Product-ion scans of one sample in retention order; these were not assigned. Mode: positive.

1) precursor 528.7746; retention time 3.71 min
124.111; 1
161.131; 2
255.215; 1
416.355; 2
417.355; 1
456.203; 1
457.209; 5
457.715; 2
462.760; 1
499.233; 1
519.767; 3
520.264; 3
520.759; 2
528.775; 100

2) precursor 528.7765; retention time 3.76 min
161.132; 1
255.217; 1
416.352; 2
417.351; 1
456.192; 1
456.699; 1
457.208; 5
457.709; 2
458.213; 2
462.747; 1
519.771; 3
520.267; 3
520.767; 2
528.773; 100

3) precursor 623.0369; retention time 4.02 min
290.929; 12
331.955; 19
351.956; 14
393.970; 30
395.965; 11
413.979; 15
415.973; 14
455.985; 26
475.992; 19
477.990; 29
540.005; 100
541.011; 15
558.016; 39
623.031; 79

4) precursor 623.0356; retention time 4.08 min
267.942; 13
287.951; 14
331.957; 20
351.959; 12
393.974; 24
413.979; 18
415.971; 17
455.989; 12
475.994; 23
477.990; 30
540.004; 100
541.009; 12
558.014; 33
623.030; 82

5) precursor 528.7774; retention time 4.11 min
107.084; 1
127.037; 1
161.135; 2
255.208; 1
416.352; 3
457.207; 6
457.706; 3
458.207; 2
462.746; 1
463.245; 1
519.766; 2
520.260; 1
520.770; 2
528.773; 100

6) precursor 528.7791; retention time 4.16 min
97.065; 1
161.136; 2
255.212; 2
416.354; 2
417.356; 2
456.695; 1
457.209; 6
457.713; 5
462.756; 1
519.771; 4
520.265; 4
520.772; 2
521.260; 1
528.775; 100

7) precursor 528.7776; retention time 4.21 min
107.086; 1
146.046; 1
161.132; 2
255.215; 1
416.346; 3
417.359; 1
457.203; 7
457.710; 3
458.206; 1
479.120; 1
519.763; 6
520.265; 4
520.762; 3
528.774; 100

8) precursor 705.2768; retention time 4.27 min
512.167; 8
599.212; 14
600.210; 13
613.235; 14
614.233; 10
615.234; 8
631.233; 12
632.241; 10
673.245; 18
674.262; 24
675.257; 16
676.264; 12
687.268; 11
705.275; 100

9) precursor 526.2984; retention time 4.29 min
151.055; 21
161.131; 33
255.212; 26
416.356; 36
417.356; 22
456.204; 20
457.203; 56
457.712; 33
462.750; 48
479.127; 15
519.264; 23
519.762; 100
520.260; 78
520.771; 15

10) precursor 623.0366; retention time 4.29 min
274.931; 11
287.948; 12
331.955; 13
351.961; 16
393.969; 26
413.975; 17
415.975; 11
455.987; 19
475.989; 24
477.993; 33
540.004; 100
541.005; 11
558.015; 39
623.033; 75

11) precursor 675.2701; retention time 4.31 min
497.184; 6
498.185; 3
556.194; 3
557.201; 4
616.218; 3
643.240; 18
644.247; 32
645.249; 18
646.249; 7
657.255; 18
658.257; 8
659.256; 4
660.246; 6
675.267; 100

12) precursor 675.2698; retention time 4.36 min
497.180; 5
498.188; 4
573.201; 3
616.216; 3
643.235; 18
644.249; 21
645.243; 13
646.254; 8
657.260; 13
658.255; 8
659.256; 5
660.243; 9
661.254; 5
675.266; 100

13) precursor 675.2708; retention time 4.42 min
497.184; 7
498.188; 6
573.247; 4
616.209; 5
643.231; 20
644.247; 30
645.244; 15
646.254; 10
657.261; 16
658.248; 7
659.252; 6
660.237; 11
661.237; 4
675.267; 100

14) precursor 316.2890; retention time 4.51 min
91.052; 15
105.068; 6
234.219; 6
250.255; 21
251.253; 9
262.253; 11
263.253; 5
268.263; 10
280.263; 100
281.268; 10
298.280; 36
299.282; 8
300.288; 5
316.285; 27

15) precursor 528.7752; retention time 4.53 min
119.085; 1
161.132; 3
255.211; 3
399.159; 2
416.354; 2
457.206; 26
457.710; 14
458.209; 5
458.717; 3
519.264; 2
519.763; 6
520.260; 5
520.762; 4
528.774; 100

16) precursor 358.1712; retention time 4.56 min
128.020; 25
131.004; 30
147.031; 24
149.013; 43
156.037; 59
177.007; 20
228.061; 70
237.066; 17
261.031; 46
277.142; 100
293.052; 49
311.067; 41
317.179; 59
335.198; 23

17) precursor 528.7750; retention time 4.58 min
147.111; 1
161.139; 1
255.214; 2
358.162; 2
416.357; 3
456.191; 2
457.211; 9
457.707; 5
463.218; 1
519.269; 2
519.765; 2
520.274; 2
520.759; 3
528.773; 100

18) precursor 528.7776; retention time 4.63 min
107.084; 2
126.127; 3
145.045; 2
416.352; 6
447.746; 1
456.199; 2
457.208; 6
457.710; 4
479.132; 1
519.768; 2
520.258; 4
520.761; 2
521.256; 1
528.774; 100

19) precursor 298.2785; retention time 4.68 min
91.052; 8
94.060; 5
95.080; 6
107.086; 16
122.091; 6
137.079; 5
162.997; 7
250.250; 35
251.255; 10
262.255; 31
263.258; 11
280.264; 100
281.270; 19

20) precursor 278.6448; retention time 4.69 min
86.094; 14
98.981; 22
104.105; 21
125.000; 100
130.999; 13
162.950; 17
166.063; 21
172.958; 13
180.954; 20
184.074; 25
194.963; 15
198.970; 21
216.980; 22
240.102; 37

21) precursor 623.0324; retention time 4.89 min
269.938; 13
331.954; 13
351.956; 15
353.958; 12
393.969; 30
413.980; 17
415.970; 12
455.987; 16
457.984; 11
475.992; 26
477.989; 34
540.005; 100
558.020; 34
623.034; 76

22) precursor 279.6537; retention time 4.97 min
86.095; 14
98.984; 14
104.105; 29
112.989; 34
125.000; 100
136.932; 14
154.941; 32
184.077; 49
190.969; 23
198.968; 27
216.983; 25
240.102; 69
241.106; 15
257.107; 14

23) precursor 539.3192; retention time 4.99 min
146.984; 10
184.077; 6
240.103; 12
337.275; 39
338.279; 5
359.257; 6
371.176; 5
483.247; 83
484.249; 8
536.802; 9
537.303; 100
539.314; 11

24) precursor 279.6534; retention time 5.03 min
93.069; 18
95.084; 20
104.106; 83
125.004; 61
136.931; 29
139.026; 25
145.023; 23
162.944; 32
172.957; 18
184.074; 100
190.963; 55
198.972; 45
240.037; 16
264.070; 16

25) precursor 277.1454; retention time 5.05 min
104.108; 60
112.989; 27
118.919; 33
124.999; 29
136.932; 29
154.946; 56
162.948; 47
163.019; 31
172.949; 32
180.959; 58
184.078; 100
198.971; 34
210.967; 28
228.982; 34

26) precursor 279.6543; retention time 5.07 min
104.107; 72
112.990; 52
124.997; 24
131.000; 39
136.930; 42
149.018; 24
162.951; 41
180.955; 27
184.075; 100
190.964; 29
192.965; 28
198.973; 46
216.984; 33
240.111; 27

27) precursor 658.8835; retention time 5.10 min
135.117; 2
239.238; 2
313.264; 3
416.351; 10
417.344; 3
557.468; 2
558.281; 2
587.300; 4
588.321; 4
650.359; 3
650.869; 4
651.359; 2
654.853; 2
658.880; 100

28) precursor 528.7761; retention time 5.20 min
97.028; 2
141.096; 2
143.087; 2
448.234; 3
456.195; 2
457.210; 8
457.714; 3
492.231; 2
518.775; 3
519.766; 7
520.262; 6
526.759; 2
527.269; 2
528.774; 100

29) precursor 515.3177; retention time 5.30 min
104.106; 14
146.977; 5
240.105; 5
245.223; 6
263.231; 9
313.272; 11
337.282; 8
383.169; 5
405.291; 5
459.247; 100
460.242; 12
478.316; 5
485.775; 14
486.269; 7

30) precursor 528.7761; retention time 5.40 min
95.090; 2
127.033; 2
145.057; 2
147.111; 2
247.050; 2
325.126; 2
416.359; 7
456.194; 2
457.209; 8
457.711; 3
519.771; 4
520.263; 3
526.304; 2
528.775; 100

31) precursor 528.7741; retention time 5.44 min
135.117; 2
204.983; 2
256.211; 2
337.215; 5
349.160; 2
416.349; 2
417.198; 3
417.361; 2
457.204; 5
457.704; 6
458.182; 2
519.772; 6
520.263; 9
528.775; 100

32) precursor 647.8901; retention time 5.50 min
147.113; 2
184.076; 2
289.210; 2
335.257; 2
401.297; 3
416.353; 7
417.351; 2
421.226; 3
576.315; 4
576.818; 4
639.392; 3
639.884; 3
645.427; 3
647.890; 100

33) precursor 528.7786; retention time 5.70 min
113.096; 3
145.070; 3
223.159; 3
303.194; 3
325.190; 3
341.313; 3
416.344; 3
421.273; 3
449.188; 3
457.204; 11
457.709; 3
477.272; 3
520.261; 4
528.774; 100

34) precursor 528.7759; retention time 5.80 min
147.127; 5
184.075; 25
297.099; 6
315.109; 5
416.365; 5
457.216; 7
457.710; 4
492.235; 5
519.263; 5
519.766; 10
520.268; 7
521.262; 5
525.378; 7
528.777; 100

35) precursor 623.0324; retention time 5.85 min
125.992; 12
329.957; 15
331.958; 19
351.962; 15
393.973; 31
413.987; 15
415.973; 20
455.986; 18
475.998; 28
477.990; 53
540.005; 100
541.010; 20
558.021; 28
623.032; 93

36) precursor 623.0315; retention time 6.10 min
269.941; 17
289.947; 18
290.931; 11
331.951; 18
393.972; 25
413.976; 14
415.976; 15
455.989; 28
475.995; 15
477.990; 43
540.005; 100
541.009; 11
558.016; 34
623.033; 78

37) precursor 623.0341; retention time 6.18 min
247.939; 13
269.940; 12
290.934; 13
311.949; 14
331.960; 12
393.968; 26
413.986; 13
455.986; 22
475.992; 28
477.993; 39
540.005; 100
541.003; 14
558.016; 44
623.033; 91

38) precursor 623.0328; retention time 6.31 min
269.947; 12
289.942; 15
331.956; 13
351.961; 16
393.970; 25
413.973; 25
415.968; 13
455.987; 15
475.995; 18
477.995; 24
540.003; 100
541.008; 16
558.015; 30
623.030; 97

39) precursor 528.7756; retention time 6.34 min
307.230; 5
313.275; 9
457.201; 10
520.267; 10
520.772; 6
528.774; 100

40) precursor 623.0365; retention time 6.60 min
269.941; 13
289.950; 12
291.940; 11
311.951; 11
331.960; 16
393.969; 38
413.982; 16
455.987; 19
475.992; 17
477.989; 39
540.004; 100
541.002; 12
558.014; 31
623.033; 76

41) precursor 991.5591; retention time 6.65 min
347.096; 48
363.097; 27
405.137; 29
681.347; 100
682.349; 29
753.367; 50
863.471; 35
865.458; 60
905.489; 75
906.486; 27
945.520; 100
946.519; 75
973.550; 26
991.555; 31

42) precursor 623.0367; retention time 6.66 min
274.937; 12
287.950; 12
309.962; 9
331.956; 15
373.963; 10
393.969; 31
413.979; 17
415.972; 11
455.981; 20
475.990; 23
477.988; 35
540.006; 100
558.014; 46
623.032; 92

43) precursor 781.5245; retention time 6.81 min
107.084; 50
184.073; 40
229.119; 37
261.147; 32
275.211; 39
307.221; 49
313.214; 32
327.193; 43
331.265; 36
381.281; 31
414.260; 30
491.260; 100
535.287; 41
543.276; 31

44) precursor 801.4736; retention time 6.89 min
315.106; 17
491.258; 61
519.298; 16
563.272; 16
591.312; 22
633.356; 16
673.391; 23
675.372; 100
676.374; 26
715.405; 64
755.431; 45
756.438; 27
799.462; 22
801.466; 21

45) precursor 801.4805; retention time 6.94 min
315.108; 16
477.206; 27
519.290; 50
520.295; 13
523.249; 14
591.309; 25
592.313; 13
620.344; 13
715.398; 47
716.400; 20
755.430; 100
756.440; 32
783.465; 17
801.471; 14

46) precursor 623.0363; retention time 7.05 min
269.942; 12
289.948; 12
290.934; 12
331.953; 17
393.974; 22
413.976; 11
415.972; 19
455.989; 16
475.991; 25
477.991; 24
540.008; 100
541.003; 15
558.017; 35
623.036; 65

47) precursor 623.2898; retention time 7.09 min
477.992; 10
485.224; 10
515.245; 17
531.238; 56
532.239; 24
540.004; 35
549.245; 44
550.254; 15
558.017; 12
559.230; 46
560.235; 18
591.256; 75
592.262; 31
623.283; 100

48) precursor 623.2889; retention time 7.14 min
477.989; 27
531.239; 41
532.242; 18
540.005; 67
547.232; 49
548.235; 20
549.247; 36
558.015; 32
559.235; 35
560.235; 18
591.259; 61
592.262; 26
621.270; 43
623.284; 100

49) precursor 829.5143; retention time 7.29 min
519.293; 100
520.296; 22
551.279; 18
591.310; 26
647.379; 19
701.422; 26
703.403; 82
704.404; 36
743.432; 91
744.435; 39
783.464; 99
784.467; 54
811.496; 20
829.502; 32

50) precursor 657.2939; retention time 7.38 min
510.260; 34
511.268; 39
522.256; 29
537.250; 100
538.251; 61
539.260; 30
553.273; 33
581.273; 39
582.280; 25
597.269; 56
598.276; 41
613.300; 57
614.305; 26
625.262; 32

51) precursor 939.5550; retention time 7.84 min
497.185; 10
524.170; 12
556.198; 88
557.199; 52
558.199; 20
569.202; 9
587.215; 9
597.198; 15
629.227; 100
630.227; 61
631.225; 26
661.253; 61
662.254; 32
663.251; 15

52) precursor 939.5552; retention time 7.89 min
497.187; 5
556.201; 100
557.201; 54
558.200; 21
559.202; 5
569.207; 6
574.206; 10
575.210; 4
587.217; 6
629.228; 39
630.229; 22
631.227; 9
661.254; 15
662.255; 8

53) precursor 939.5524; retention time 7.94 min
497.185; 5
556.200; 100
557.201; 53
558.198; 21
559.200; 5
569.205; 5
574.206; 10
575.209; 4
587.216; 5
629.226; 32
630.227; 18
631.226; 7
661.253; 9
662.253; 4

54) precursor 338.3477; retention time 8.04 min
93.069; 24
95.083; 24
97.098; 29
100.074; 31
107.085; 39
109.101; 23
111.079; 37
114.092; 22
121.101; 28
135.116; 29
296.328; 37
303.306; 49
321.316; 72
338.343; 100

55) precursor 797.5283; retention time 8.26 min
107.085; 3
184.072; 4
335.259; 6
336.265; 4
497.311; 4
519.291; 73
520.293; 22
521.298; 4
797.518; 100

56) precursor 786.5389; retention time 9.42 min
122.094; 25
123.090; 35
124.086; 100
125.083; 15
383.143; 6
439.199; 24
440.195; 7
495.260; 69
496.265; 21
551.322; 46
552.327; 14
607.381; 23
608.378; 9
663.451; 5

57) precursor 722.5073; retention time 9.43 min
383.138; 13
439.198; 32
440.197; 9
495.261; 100
496.264; 35
497.266; 6
551.322; 66
552.324; 36
553.327; 7
607.381; 36
608.389; 21
663.443; 6
685.428; 52
686.428; 9

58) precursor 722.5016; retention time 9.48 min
383.142; 7
384.148; 5
439.204; 28
440.199; 8
495.262; 100
496.265; 31
551.322; 73
552.329; 39
607.386; 36
608.386; 16
609.390; 7
663.437; 8
685.431; 77
686.434; 14

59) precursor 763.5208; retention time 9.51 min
94.068; 6
97.074; 9
98.096; 4
99.089; 10
101.069; 100
102.127; 34
134.978; 6
495.247; 5
551.321; 5
725.376; 25
726.383; 16
727.373; 5
728.411; 4
743.398; 4

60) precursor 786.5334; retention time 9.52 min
122.095; 18
123.091; 25
124.086; 100
125.085; 21
439.200; 11
495.264; 29
496.265; 5
551.326; 21
552.335; 6
607.383; 7
608.397; 4

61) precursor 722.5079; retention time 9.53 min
327.082; 13
383.140; 13
439.201; 36
495.266; 100
496.264; 25
497.265; 16
551.325; 73
552.328; 46
553.329; 12
607.387; 40
608.386; 21
685.435; 59
686.446; 22
707.486; 14

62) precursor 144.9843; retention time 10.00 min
103.953; 24
105.949; 4
121.966; 100
123.964; 46
131.963; 16
133.962; 5

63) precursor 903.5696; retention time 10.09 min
460.232; 46
461.227; 23
462.232; 12
492.255; 43
493.259; 12
505.227; 19
519.241; 36
520.247; 100
521.244; 26
548.277; 13
581.240; 33
606.287; 37
607.289; 16
635.294; 16

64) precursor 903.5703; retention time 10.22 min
459.217; 10
460.220; 10
473.236; 12
487.246; 16
515.241; 28
516.244; 13
519.239; 7
547.269; 11
575.265; 72
576.264; 28
577.261; 8
581.240; 6
661.298; 100
662.304; 32

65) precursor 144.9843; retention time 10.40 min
103.953; 26
121.966; 100
122.972; 12
123.963; 35
131.964; 17

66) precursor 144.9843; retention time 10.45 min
103.954; 24
105.952; 6
121.965; 100
122.967; 4
123.965; 29
131.962; 17
133.958; 5

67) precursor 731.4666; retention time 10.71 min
156.964; 17
196.994; 16
301.217; 25
451.221; 33
453.236; 28
473.204; 17
475.221; 42
597.488; 31
598.489; 20
619.468; 59
620.470; 20
621.489; 20
729.443; 31
731.458; 100

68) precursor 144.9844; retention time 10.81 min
103.953; 31
105.951; 11
121.964; 100
123.963; 50
131.960; 27
133.954; 9

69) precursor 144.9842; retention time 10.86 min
103.953; 14
105.958; 4
121.964; 100
123.963; 34
131.960; 17
133.955; 6

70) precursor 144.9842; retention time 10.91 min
103.953; 27
105.955; 4
121.966; 100
123.965; 47
131.964; 17

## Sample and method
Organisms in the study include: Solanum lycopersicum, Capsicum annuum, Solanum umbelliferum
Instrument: micrOTOF-Q II
Extract: ethyl acetate:methanol:water 2:2:1
Material: flower
Data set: 3D Nightshades MTQ
Tags: Plant, Metabolomics, Untargeted Metabolomics, GNPS, Nightshade
